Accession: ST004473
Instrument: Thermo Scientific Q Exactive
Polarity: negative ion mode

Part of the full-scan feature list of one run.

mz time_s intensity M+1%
192.911 994 1.6e5 -
312.891 994 1.4e5 -
352.850 994 1.0e5 22
194.901 994 6.6e4 -
294.906 994 4.2e4 -
96.939 996 2.5e5 -
94.951 996 1.1e5 -
140.963 996 6.0e4 -
200.943 996 5.6e4 -
234.914 997 3.9e5 -
78.937 997 8.0e4 -
253.924 997 4.4e4 -
97.000 998 2.0e5 -
156.998 998 1.4e5 -
330.902 998 1.4e5 -
348.913 998 9.0e4 -
156.936 998 5.3e4 -
122.025 998 4.6e4 -
270.889 999 4.5e4 -
96.985 999 6.6e4 -
167.983 999 5.4e4 -
95.010 1000 1.1e5 -
78.981 1000 7.5e4 -
128.045 1000 6.2e4 -
274.880 1000 5.5e4 -
155.063 1000 4.6e4 -
273.883 1001 1.8e5 -
350.861 1001 1.2e5 -
107.036 1001 5.1e4 -
94.951 1002 1.2e5 -
95.976 1002 8.5e4 -
196.902 1002 7.1e4 -
314.931 1002 5.4e4 -
86.000 1003 2.1e5 -
196.904 1003 5.2e4 -
154.940 1004 4.9e4 -
96.939 1004 2.1e5 -
180.041 1004 4.1e4 -
352.862 1005 3.8e4 -
157.054 1006 4.8e4 -
156.001 1007 2.1e5 -
313.931 1007 6.8e4 -
95.980 1007 4.1e5 -
278.001 1007 7.2e4 -
168.981 1007 4.1e4 -
122.025 1007 3.9e4 -
97.000 1008 2.1e5 -
78.981 1008 6.6e4 -
174.955 1008 4.1e4 -
82.030 1008 7.9e4 -
146.966 1009 2.9e5 -
156.927 1009 1.4e5 -
94.951 1009 1.2e5 -
155.065 1009 4.7e4 -
96.977 1010 2.7e5 -
192.958 1010 2.2e5 -
96.985 1010 7.3e4 -
94.951 1011 1.3e5 -
78.936 1011 6.6e4 -
116.035 1011 6.3e4 -
154.940 1011 5.2e4 -
162.940 1011 2.6e5 -
121.014 1011 6.9e4 -
130.061 1012 2.1e5 -
99.047 1012 6.5e4 -
157.053 1013 1.5e5 -
156.928 1013 4.2e5 -
232.903 1013 1.5e5 -
95.010 1013 1.0e5 -
156.005 1013 1.0e5 -
150.947 1013 4.6e4 -
161.945 1014 6.8e4 -
160.949 1014 3.5e5 -
330.880 1014 1.3e5 -
216.994 1014 6.9e4 -
271.999 1014 6.1e4 -
117.955 1014 3.8e4 -
116.960 1015 2.7e5 -
140.963 1015 1.3e5 -
141.070 1015 9.9e4 -
334.839 1015 9.1e4 -
134.926 1015 5.3e4 -
336.818 1015 4.3e4 -
196.926 1016 1.1e5 -
136.991 1016 9.3e4 -
116.978 1016 9.0e4 -
157.006 1016 6.5e4 -
292.828 1016 4.4e4 -
298.862 1016 4.2e4 -
294.903 1016 3.1e5 6
252.893 1016 2.3e5 -
96.939 1016 1.7e5 -
292.924 1016 1.7e5 -
238.859 1016 1.1e5 -
94.951 1016 1.0e5 -
196.945 1016 8.8e4 -
254.891 1016 5.3e4 -
139.976 1016 4.9e4 -
197.020 1016 4.3e4 -
97.000 1017 1.6e5 -
296.882 1017 9.9e4 -
95.986 1017 8.2e4 -
78.937 1017 5.8e4 -
132.946 1017 5.2e4 -
72.969 1017 3.9e4 -
212.957 1017 2.4e5 -
230.913 1017 1.1e5 -
290.935 1017 8.8e4 -
270.935 1017 7.0e4 -
330.956 1017 4.3e4 -
256.947 1018 1.7e5 -
276.854 1018 1.2e5 -
222.885 1018 1.1e5 -
296.901 1018 7.8e4 -
155.063 1018 5.1e4 -
365.052 1018 4.4e4 -
142.975 1019 3.8e5 -
119.035 1019 2.9e5 -
318.864 1019 2.2e5 -
160.968 1019 9.6e4 -
272.895 1019 6.0e4 -
320.844 1019 5.6e4 -
130.135 1019 4.5e4 -
412.883 1019 4.3e4 -
148.973 1019 4.2e4 -
256.864 1019 3.9e4 -
157.986 1019 3.8e4 -
184.092 1019 3.7e4 -
314.906 1019 2.4e5 -
270.003 1019 1.9e5 -
194.908 1019 1.7e5 -
238.917 1019 1.1e5 -
143.970 1019 8.5e4 -
342.826 1019 8.2e4 -
198.963 1019 7.9e4 -
282.888 1019 6.9e4 -
304.870 1019 6.8e4 -
320.863 1019 5.4e4 -
214.956 1019 4.2e4 -
276.950 1020 3.7e5 -
260.880 1020 3.5e5 -
216.929 1020 2.3e5 -
280.908 1020 1.7e5 -
180.952 1020 1.3e5 -
122.025 1020 5.6e4 -
374.927 1020 5.3e4 -
402.847 1020 4.2e4 -
378.904 1020 4.1e4 -
130.040 1020 3.9e4 -
134.973 1020 2.2e5 -
304.889 1020 8.8e4 -
121.031 1020 8.7e4 -
320.920 1020 8.1e4 -
358.857 1020 7.2e4 -
100.004 1020 5.4e4 -
238.901 1020 4.2e4 -
396.909 1021 1.2e5 -
198.981 1021 1.1e5 -
386.873 1021 9.5e4 -
296.959 1021 7.4e4 -
118.952 1021 6.1e4 -
256.996 1021 5.0e4 -
432.816 1021 5.0e4 -
240.973 1021 2.1e5 -
326.852 1021 1.9e5 -
362.912 1021 1.3e5 -
117.056 1021 8.4e4 -
366.844 1021 6.9e4 -
336.888 1021 6.4e4 -
240.890 1021 5.0e4 -
384.894 1022 3.6e5 -
239.997 1022 2.2e5 -
334.896 1022 1.9e5 -
400.868 1022 1.4e5 -
408.855 1022 1.3e5 -
416.899 1022 1.3e5 -
370.899 1022 1.2e5 -
416.842 1022 9.4e4 -
206.950 1022 9.4e4 -
288.896 1022 9.3e4 -
182.989 1022 8.0e4 -
418.891 1022 7.7e4 -
234.981 1022 6.9e4 -
254.932 1022 6.0e4 -
443.939 1022 4.7e4 -
400.925 1023 3.1e5 -
466.897 1023 2.5e5 -
342.883 1023 2.1e5 -
214.940 1023 2.0e5 -
350.870 1023 1.4e5 -
264.934 1023 1.3e5 -
256.921 1023 1.3e5 -
358.953 1023 1.1e5 -
288.915 1023 9.3e4 -
478.912 1023 7.0e4 -
468.876 1023 7.0e4 -
206.911 1023 6.4e4 -
460.965 1023 5.3e4 -
348.917 1023 5.3e4 -
248.940 1023 5.2e4 -
506.832 1023 5.0e4 -
176.044 1023 4.5e4 -
336.971 1023 4.1e5 13
157.054 1023 3.9e5 -
380.935 1023 3.4e5 -
310.878 1023 2.6e5 -
392.881 1023 2.4e5 -
201.020 1023 2.1e5 -
346.938 1023 1.9e5 -
320.914 1023 1.7e5 -
474.884 1023 1.6e5 -
402.917 1023 1.3e5 -
274.961 1023 1.1e5 -
424.886 1023 9.7e4 -
490.858 1023 8.4e4 -
84.991 1023 8.2e4 -
370.918 1023 7.1e4 -
378.962 1023 7.0e4 -
386.892 1023 5.9e4 -
202.953 1023 5.8e4 -
550.879 1023 5.5e4 -
418.974 1024 3.2e5 -
240.947 1024 2.1e5 -
268.925 1024 1.9e5 -
548.900 1024 1.7e5 -
151.061 1024 1.6e5 -
354.925 1024 1.6e5 -
158.939 1024 1.6e5 -
198.966 1024 1.2e5 -
482.871 1024 1.2e5 -
452.902 1024 1.1e5 -
260.937 1024 1.1e5 -
572.861 1024 9.4e4 -
386.949 1024 8.5e4 -
224.916 1024 8.4e4 -
427.957 1024 7.5e4 -
345.954 1024 7.4e4 -
283.023 1024 6.6e4 -
526.917 1024 6.4e4 -
204.877 1024 6.3e4 -
588.892 1024 5.9e4 -
205.064 1024 5.0e4 -
244.963 1024 4.2e5 -
144.975 1024 4.1e5 -
188.939 1024 3.8e5 -
458.967 1024 3.2e5 -
408.912 1024 2.7e5 -
240.992 1024 2.4e5 -
482.928 1024 2.4e5 -
436.928 1024 1.5e5 -
194.906 1024 1.3e5 -
540.969 1024 1.2e5 -
177.983 1024 1.0e5 -
197.987 1024 1.0e5 -
322.893 1024 9.7e4 -
272.922 1024 8.4e4 -
80.012 1024 8.0e4 -
432.873 1024 7.7e4 -
514.876 1024 6.9e4 -
131.083 1025 3.8e5 -
376.907 1025 3.3e5 -
223.128 1025 3.2e5 -
99.038 1025 2.3e5 -
181.088 1025 1.8e5 -
500.977 1025 1.7e5 -
248.961 1025 1.1e5 -
428.941 1025 1.1e5 -
506.889 1025 9.9e4 -
138.971 1025 9.5e4 -
98.975 1025 2.8e5 -
180.932 1025 2.4e5 -
654.864 1025 6.7e4 -
101.981 1026 3.3e5 -
564.931 1026 1.4e5 -
246.857 1026 1.4e5 -
630.903 1026 1.3e5 -
646.935 1026 1.1e5 -
212.091 1026 8.6e4 -
410.904 1026 6.3e4 -
142.966 1026 5.7e4 -
524.938 1027 4.0e5 -
458.910 1027 2.9e5 -
232.979 1027 1.7e5 -
556.887 1027 1.6e5 -
564.874 1027 1.6e5 -
280.969 1027 1.2e5 -
232.925 1027 1.1e5 -
385.955 1027 1.0e5 -
271.946 1027 1.0e5 -
498.902 1027 8.8e4 -
304.940 1027 3.4e5 -
142.074 1027 2.9e5 -
462.938 1027 1.9e5 -
353.949 1027 1.6e5 -
173.957 1027 1.5e5 -
306.919 1027 1.0e5 -
712.906 1027 7.9e4 -
99.038 1028 3.0e5 -
232.965 1028 2.3e5 -
490.915 1028 2.2e5 -
572.918 1028 2.2e5 -
592.947 1028 2.0e5 -
483.938 1028 1.4e5 -
388.922 1028 1.1e5 -
544.941 1028 1.0e5 -
261.979 1028 9.9e4 -
568.986 1028 2.3e5 -
654.922 1028 1.8e5 -
510.944 1028 1.8e5 -
329.980 1028 1.8e5 -
330.964 1028 1.6e5 -
646.878 1028 1.4e5 -
264.008 1028 1.3e5 -
246.859 1028 1.1e5 -
495.918 1028 1.1e5 -
178.984 1028 8.5e4 -
533.986 1029 2.6e5 -
638.890 1029 1.4e5 -
599.948 1029 1.2e5 -
616.908 1029 9.3e4 -
540.913 1029 4.1e5 -
696.932 1029 4.0e5 -
412.967 1029 2.7e5 -
130.061 1029 2.4e5 -
518.931 1029 1.5e5 -
728.881 1029 1.4e5 -
262.878 1029 1.2e5 -
198.075 1029 8.9e4 -
606.942 1030 2.7e5 -
778.936 1030 2.7e5 -
517.955 1030 2.5e5 -
141.967 1030 2.4e5 -
470.925 1030 1.6e5 -
478.975 1030 1.3e5 -
344.814 1030 1.3e5 -
140.009 1030 1.2e5 -
486.983 1030 1.1e5 -
492.907 1030 1.0e5 -
140.977 1030 8.6e4 -
141.056 1030 7.3e4 -
304.856 1031 3.0e5 -
606.999 1031 2.4e5 -
404.998 1031 2.2e5 -
509.968 1031 1.9e5 -
386.787 1031 1.5e5 -
404.004 1031 3.6e5 -
443.996 1031 2.1e5 -
662.909 1031 2.0e5 -
314.969 1031 2.0e5 -
362.988 1031 1.9e5 -
487.931 1031 1.8e5 -
247.105 1031 1.8e5 -
720.893 1031 1.6e5 -
422.968 1031 1.6e5 -
818.928 1031 1.6e5 -
101.011 1031 1.4e5 -
580.906 1031 1.4e5 -
329.175 1031 1.2e5 -
510.017 1031 8.9e4 -
181.087 1032 3.1e5 -
183.014 1032 2.9e5 -
569.934 1032 2.6e5 -
573.956 1032 2.6e5 -
322.995 1032 2.5e5 -
74.024 1032 1.6e5 -
140.840 1032 1.2e5 -
292.011 1032 1.1e5 -
127.015 1032 1.0e5 -
143.075 1032 9.0e4 -
227.005 1032 1.9e5 -
600.934 1032 1.8e5 -
520.974 1032 1.5e5 -
444.991 1032 1.5e5 -
307.003 1032 1.2e5 -
370.981 1032 1.1e5 -
328.001 1032 1.1e5 -
156.998 1033 2.3e5 -
763.961 1033 2.2e5 -
248.985 1033 2.1e5 -
532.955 1033 2.0e5 -
756.953 1033 1.6e5 -
138.988 1033 1.5e5 -
121.031 1033 1.1e5 -
475.951 1033 4.1e5 -
599.455 1033 3.0e5 -
411.983 1033 3.0e5 -
166.994 1033 2.3e5 -
471.957 1033 1.7e5 -
223.058 1033 1.2e5 -
180.038 1034 1.6e5 -
82.003 1034 1.6e5 -
328.794 1034 1.3e5 -
452.985 1034 1.2e5 -
838.956 1034 1.5e5 -
246.857 1034 1.4e5 -
492.006 1034 1.4e5 -
224.999 1035 4.2e5 -
712.964 1035 3.8e5 -
120.017 1035 3.2e5 -
330.989 1035 3.1e5 -
